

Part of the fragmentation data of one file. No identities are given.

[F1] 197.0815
'138.068': 100
'154.063': 67
'139.039': 55
'123.044': 47
'111.044': 32
'109.065': 17
'139.076': 15
'124.052': 14
'138.076': 14
'110.036': 13
'109.029': 13
'125.060': 12
'108.057': 11
'107.013': 11
'153.055': 10
'154.071': 10
'126.068': 9
'121.028': 8
'137.024': 7
'139.049': 7
'137.060': 7
'123.052': 7
